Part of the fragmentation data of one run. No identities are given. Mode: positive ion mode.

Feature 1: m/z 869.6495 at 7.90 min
869.6591:999; 811.5987:86; 809.6490:81; 782.5582:62; 591.4956:831; 301.1407:430

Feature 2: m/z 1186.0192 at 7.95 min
1186.0118:512; 617.5106:999; 591.4913:405

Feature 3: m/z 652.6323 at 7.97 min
652.6232:50; 575.5009:340; 547.4710:763; 409.3310:67; 407.3156:294; 381.2998:999; 379.2848:345; 355.2848:425; 353.2683:210; 263.2355:47

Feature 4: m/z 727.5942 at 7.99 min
727.5912:999; 710.6537:18; 686.4410:357; 667.4993:32; 665.5240:34; 665.4922:42; 660.6324:17; 645.5722:17; 645.5317:126; 639.6448:17; 629.5579:17; 625.5123:19; 327.2201:15; 59.0621:70

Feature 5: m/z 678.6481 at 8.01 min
678.6503:790; 661.6438:75; 661.5339:209; 661.4556:70; 661.4267:50; 643.6455:53; 643.5355:50; 602.5869:51; 601.5240:240; 580.5518:124; 573.4871:928; 435.3533:81; 409.3233:49; 407.3113:808; 381.3001:999; 379.2830:341; 263.2336:62; 59.0627:60

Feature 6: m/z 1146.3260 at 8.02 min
1146.3260:999; 1111.2925:109; 1095.2832:6; 889.2173:7; 577.1292:9; 519.1322:18; 503.1092:33; 445.1179:66; 429.0883:87; 415.0379:6; 371.0997:107; 355.0677:101; 341.0180:25; 297.0829:8; 281.0524:22; 266.9997:8; 221.0848:7

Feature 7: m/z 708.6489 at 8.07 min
708.6539:999; 691.6517:38; 673.6609:66; 667.2502:29; 663.4900:58; 663.4485:399; 659.6508:21; 655.6357:28; 648.5042:28; 607.3901:242; 603.5890:23; 602.5811:66; 593.5113:20; 551.3293:138; 495.2670:104; 430.2452:45; 318.1289:30; 88.1129:180

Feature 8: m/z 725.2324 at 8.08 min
725.2257:999; 667.5382:81; 667.5221:97; 665.4586:360; 664.4718:62; 664.4457:103; 643.5247:753; 609.4139:50; 609.3951:54; 553.3279:56; 497.2766:43; 440.2002:36; 413.2672:68; 335.1242:65; 59.0651:113

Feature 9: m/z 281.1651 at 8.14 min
281.1663:274; 207.0911:234; 206.0896:88; 151.0278:999; 150.0258:783; 149.0234:492; 123.0316:43; 121.0287:49

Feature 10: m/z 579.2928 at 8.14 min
579.2930:201; 301.1412:999

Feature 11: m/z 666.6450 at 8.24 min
666.6395:999; 649.5674:292; 648.6276:524; 631.5558:381; 575.5005:370; 561.4855:475; 547.4700:422; 421.3288:408; 407.3162:401; 395.3156:336; 393.3010:352; 381.2961:89; 369.2991:770; 367.2823:190; 365.2940:86; 364.2935:148; 343.3098:103; 342.3080:158

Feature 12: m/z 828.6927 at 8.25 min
828.6840:928; 810.6824:999; 769.4757:177; 648.6249:375; 645.4829:146; 630.6154:317; 618.6165:46; 264.2684:92; 197.0802:58; 184.0728:40

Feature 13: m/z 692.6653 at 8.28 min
692.6592:515; 675.5623:184; 601.5119:58; 587.5022:53; 577.5137:110; 573.4860:999; 421.3300:939; 414.2698:470; 413.2686:265; 407.3164:61; 395.3144:732; 393.2940:49; 302.1426:96; 301.1384:126; 263.2332:50; 59.0623:49

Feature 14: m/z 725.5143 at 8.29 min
725.5193:999; 666.4713:72; 665.4565:344; 664.4495:85; 609.3840:75; 608.4069:16; 553.3148:28; 542.4891:40; 431.0852:18; 335.1240:55; 88.1130:35; 59.0621:20

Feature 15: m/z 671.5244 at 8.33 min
654.5550:154; 386.2757:999; 385.2740:729; 269.3021:45; 268.2982:62

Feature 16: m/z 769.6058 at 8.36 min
769.6047:999; 752.6472:14; 752.5997:23; 710.5015:17; 667.2248:17; 628.5839:12; 628.5350:292; 627.5506:28; 342.3242:20; 59.0624:52

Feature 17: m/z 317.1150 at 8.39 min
317.1155:999; 299.1403:106; 256.9664:98; 98.9733:10; 59.0620:23; 57.0739:31

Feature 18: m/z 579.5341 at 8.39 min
579.5340:999; 301.1403:892

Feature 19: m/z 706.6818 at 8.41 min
706.6799:999; 704.4286:11; 648.6263:18; 630.6166:47; 601.5176:14; 573.4780:8; 435.3441:7; 409.3298:17; 407.3162:11; 264.2653:12; 184.0710:9; 59.0622:130

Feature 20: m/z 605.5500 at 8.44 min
605.5542:999; 603.6958:12; 587.5926:89; 575.6044:14; 575.5755:9; 283.2809:18; 282.2765:29; 279.1123:13; 265.2692:156; 264.2669:200; 253.2689:13; 252.2671:20; 247.2425:8

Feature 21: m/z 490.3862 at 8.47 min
490.3839:999; 473.3215:82; 473.2778:137; 361.3058:48; 100.1107:247; 88.1123:53

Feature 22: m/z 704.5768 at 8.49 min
704.5836:999; 687.5796:37; 687.5240:37; 686.7138:19; 672.6430:37; 669.6629:37; 599.5027:59; 563.5677:25; 431.3178:44; 407.3177:64; 383.3289:34; 383.3094:88; 313.2680:25; 269.2213:29; 203.1865:15; 185.0830:22; 184.0719:189; 88.1098:13

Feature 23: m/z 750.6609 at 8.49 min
750.6523:709; 88.1127:999

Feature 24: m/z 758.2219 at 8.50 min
758.2225:999; 741.1928:7; 503.1082:163; 429.0894:104; 415.0365:67; 355.0699:66; 341.0185:81; 326.9659:15; 295.1036:11; 281.0517:179; 266.9980:8; 221.0836:39; 207.0318:15; 184.0730:25; 147.0655:18

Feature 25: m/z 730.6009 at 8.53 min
730.6051:999; 713.6205:32; 713.5471:52; 711.5775:24; 711.5605:61; 625.5339:22; 625.5049:45; 457.3497:25; 431.3253:25; 431.3076:36; 409.3251:187; 392.2827:53; 383.3108:58; 339.2969:71; 313.2468:58; 287.2477:23; 184.0684:83; 145.0865:23

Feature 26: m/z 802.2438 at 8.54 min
802.2450:999; 767.4979:22; 743.4829:14; 742.5596:29; 661.6285:78; 661.5983:64; 619.4868:26; 413.2491:16; 219.1665:30; 185.0725:16; 184.0746:161; 146.9843:6; 139.1231:9; 59.0621:53

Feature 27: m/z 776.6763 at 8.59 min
759.5247:78; 758.5307:60; 716.4642:204; 716.4375:49; 663.4381:78; 635.5561:80; 635.5251:145; 591.5502:48; 573.4844:239; 547.4712:146; 545.4644:53; 446.1989:66; 392.2916:216; 387.2881:78; 385.2713:431; 184.0712:344; 88.1128:999

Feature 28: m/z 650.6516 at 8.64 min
650.6451:999; 633.6360:37; 632.6328:551; 615.5900:33; 614.6285:35; 284.2908:60; 266.2889:31

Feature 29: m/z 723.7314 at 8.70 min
723.7313:556; 706.5173:45; 706.4937:73; 663.4495:999; 636.6246:42; 618.6191:63; 607.3914:236; 604.5249:46; 551.3285:94; 495.2541:102; 424.3416:49; 88.1124:118; 59.0640:88

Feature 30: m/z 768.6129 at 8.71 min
686.4171:98; 653.5433:54; 627.5336:999; 601.5161:367; 579.5180:75; 495.4080:96; 471.3578:40; 471.3435:94; 469.3328:181; 467.3749:70; 184.0740:98

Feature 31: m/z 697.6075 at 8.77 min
697.6078:999; 637.3099:6; 582.5457:29; 59.0629:106

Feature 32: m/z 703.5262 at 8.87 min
703.5333:999; 685.7102:25; 685.6552:106; 685.5864:33; 629.6248:31; 629.5734:23; 562.5264:22; 429.1003:13; 184.0738:280; 59.0599:14

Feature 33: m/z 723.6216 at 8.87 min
723.6238:999; 706.5090:122; 706.4714:30; 663.4537:434; 650.6581:24; 650.6227:21; 632.6353:136; 607.3880:111; 552.4973:21; 551.3202:69; 495.2651:49; 74.0975:21; 59.0624:96

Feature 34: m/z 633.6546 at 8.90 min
615.6296:367; 603.6363:84; 283.2828:121; 282.2819:181; 265.2722:726; 264.2681:999; 253.2744:59; 252.2695:84

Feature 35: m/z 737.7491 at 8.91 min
737.7458:999; 720.6199:18; 702.6841:14; 702.5832:34; 650.6444:56; 632.6324:152; 604.5275:102; 603.5338:25; 603.5100:14; 602.5192:14; 579.5267:17; 440.3677:21; 439.3756:48; 438.3633:49; 437.3533:63; 436.3467:22; 264.2663:20; 88.1124:179

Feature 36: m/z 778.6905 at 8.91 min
761.6381:153; 761.5865:56; 743.6226:999; 725.7095:55; 725.6260:118; 575.5036:539; 549.4854:153; 521.4689:47; 491.3389:49; 473.3275:278; 461.2895:54; 387.2849:42; 221.0484:148; 184.0733:63; 116.1440:48; 88.1117:492

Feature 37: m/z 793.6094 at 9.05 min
735.5692:145; 652.5327:999; 651.5322:69; 576.5082:57; 184.0717:60; 88.1116:57

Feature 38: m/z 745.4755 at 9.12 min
745.4728:999; 728.5653:68; 727.7626:20; 727.6850:54; 713.6671:40; 685.4288:86; 611.1747:25; 609.2172:44; 609.1904:21; 604.5375:306; 601.5189:283; 599.5361:74; 599.4900:395; 593.2014:82; 272.9251:68; 197.0820:35; 184.0730:108; 88.1173:34

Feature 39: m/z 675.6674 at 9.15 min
675.6660:116; 640.6278:999; 360.3520:242

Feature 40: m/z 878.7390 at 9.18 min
861.7150:420; 843.7449:719; 633.5015:132; 615.5392:53; 607.4919:588; 605.4781:999; 603.5344:136; 589.5202:183; 587.5010:253; 581.4808:107; 579.4617:328; 577.5221:193; 575.5034:668; 573.4799:65; 563.5049:129; 561.4880:221; 549.4880:834; 283.2628:104

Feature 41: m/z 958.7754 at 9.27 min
680.6199:999; 663.4537:90; 301.1414:244

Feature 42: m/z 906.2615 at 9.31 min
906.2599:999; 889.2295:12; 651.1470:7; 503.1075:20; 429.0882:176; 415.0371:12; 355.0699:115; 341.0167:42; 295.1032:13; 281.0493:39; 221.0833:30; 207.0321:8

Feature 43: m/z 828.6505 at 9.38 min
828.6557:999; 817.6230:29; 817.6041:28; 811.6423:142; 769.5137:32; 769.4722:200; 645.4842:200; 623.5079:21; 603.5355:26; 577.5121:19; 575.5223:13; 575.5040:24; 573.5087:17; 557.4388:21; 555.4133:16; 529.4010:15; 509.4580:26; 146.9828:12

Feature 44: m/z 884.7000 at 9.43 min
881.9202:69; 867.7059:84; 867.6652:50; 866.8027:43; 818.6289:104; 818.5974:45; 797.6436:788; 796.6270:94; 625.5213:55; 602.5221:65; 601.5165:142; 599.4999:187; 573.4873:149; 197.0780:58; 89.1155:182; 89.0718:90; 88.1125:999

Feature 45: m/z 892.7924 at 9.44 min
892.7830:999; 875.7659:175; 857.7612:415; 839.7431:37; 619.5215:50; 618.5121:26; 603.5335:314; 601.5144:282; 593.5070:55; 592.5008:31; 591.4985:19; 577.5159:263; 575.5028:378; 573.4875:43

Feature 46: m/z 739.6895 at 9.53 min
606.5541:767; 605.5488:142; 578.5215:613; 577.5162:131; 552.5059:296; 551.5034:89; 550.4902:248; 524.4766:141; 522.4594:218; 494.4274:227; 493.4246:112; 468.4123:156; 466.3937:999; 465.3937:532; 440.3809:643; 439.3781:439; 438.3661:479; 437.3619:326

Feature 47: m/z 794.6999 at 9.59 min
653.5432:999; 604.5273:115; 576.5015:109; 548.4692:105; 547.4683:108; 523.4538:127; 522.4373:118; 521.4454:227; 520.4393:110; 519.4328:136; 497.4382:111; 496.4340:241; 495.4218:239; 494.4205:159; 493.4256:117; 493.4052:129; 196.0963:122; 132.1377:216

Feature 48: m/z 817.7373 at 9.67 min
800.6835:864; 602.5225:300; 600.5052:679; 599.5000:254; 576.5049:544; 575.5014:244; 574.4910:435; 572.4745:593; 571.4691:253; 548.4733:236; 546.4599:722; 545.4556:360; 544.4438:259; 522.4594:626; 521.4564:381; 520.4438:999; 519.4406:589; 518.4286:331

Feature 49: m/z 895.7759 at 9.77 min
892.8978:41; 878.7326:861; 860.7235:95; 624.5044:45; 602.5231:40; 600.5062:665; 599.5028:339; 598.4913:999; 597.4876:538; 596.4718:81; 550.4838:51; 549.4749:89; 548.4724:67

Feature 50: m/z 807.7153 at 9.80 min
807.7114:999; 804.9900:21; 575.5015:22; 549.4858:20; 548.4724:32; 547.4694:53; 521.4518:44; 493.4239:20; 185.0749:46; 184.0731:373; 59.0636:44

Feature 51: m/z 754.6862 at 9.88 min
754.6880:999; 551.5006:61; 537.4875:151; 523.4736:79; 509.4523:419; 495.4431:238; 481.4251:341

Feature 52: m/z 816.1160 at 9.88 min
573.4951:382; 197.0819:149; 184.0757:999

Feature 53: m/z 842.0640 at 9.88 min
825.7064:460; 782.1025:358; 603.5435:551; 599.5107:549; 597.5011:157; 577.5208:808; 575.5109:999; 573.4849:77; 569.4479:612; 547.4900:225; 543.4470:149; 523.4670:880; 521.4399:293; 223.0620:191

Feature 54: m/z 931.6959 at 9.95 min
931.6993:563; 873.7010:58; 849.6893:999

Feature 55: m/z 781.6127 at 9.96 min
781.6033:999; 763.7675:85; 552.4997:32; 538.4893:55; 537.4823:60; 536.4741:159; 535.4696:71; 524.4716:174; 523.4719:85; 522.4559:60; 521.4558:68; 510.4616:109; 509.4495:55; 508.4403:146; 507.4453:93; 482.4305:73; 197.0843:47; 184.0723:83

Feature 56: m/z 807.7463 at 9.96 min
590.5236:131; 576.5065:279; 562.4918:828; 561.4874:359; 552.5078:375; 551.5022:170; 550.4905:237; 548.4749:999; 547.4706:458; 536.4770:888; 535.4708:447; 534.4598:612; 533.4550:309; 522.4575:231; 510.4593:670; 509.4558:386; 508.4426:199; 184.0730:255

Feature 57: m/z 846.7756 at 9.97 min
829.7216:628; 811.7065:106; 603.5280:97; 601.5144:365; 600.5079:211; 577.5103:165; 576.5075:113; 575.5002:999; 574.4916:418; 573.4843:607; 572.4752:305; 571.4716:89; 551.4962:316; 550.4904:296; 549.4830:699; 548.4753:380; 547.4700:501; 546.4607:147

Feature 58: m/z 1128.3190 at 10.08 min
1128.3168:999; 1111.2957:32; 651.1453:8; 577.1192:10; 503.1064:42; 429.0883:109; 415.0363:10; 369.1194:9; 355.0685:102; 341.0172:18; 295.1048:15; 281.0495:40; 221.0829:32; 207.0316:7

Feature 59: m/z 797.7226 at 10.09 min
797.7314:999; 580.5217:30; 579.5197:21; 554.5064:19; 553.5023:19; 552.5002:96; 551.4962:98; 550.4984:24; 526.5125:15; 526.4819:64; 525.4789:73; 524.4703:157; 523.4581:161; 522.4590:71; 521.4501:20; 498.4384:30; 497.4521:31; 496.4333:19

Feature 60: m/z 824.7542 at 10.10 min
824.7528:999; 807.7219:16; 580.5255:9; 579.5129:68; 578.5101:108; 577.5117:60; 576.4997:23; 553.5013:51; 552.4935:92; 551.4826:161; 550.4796:175; 549.4788:103; 548.4709:34; 527.4886:32; 526.4792:55; 525.4745:68; 524.4660:60; 523.4609:24

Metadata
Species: Mus musculus
Genotype: mdx/mTR mutant
Health: muscular dystrophy model
Material: tibialis anterior skeletal muscle
Method: positive mode
Study: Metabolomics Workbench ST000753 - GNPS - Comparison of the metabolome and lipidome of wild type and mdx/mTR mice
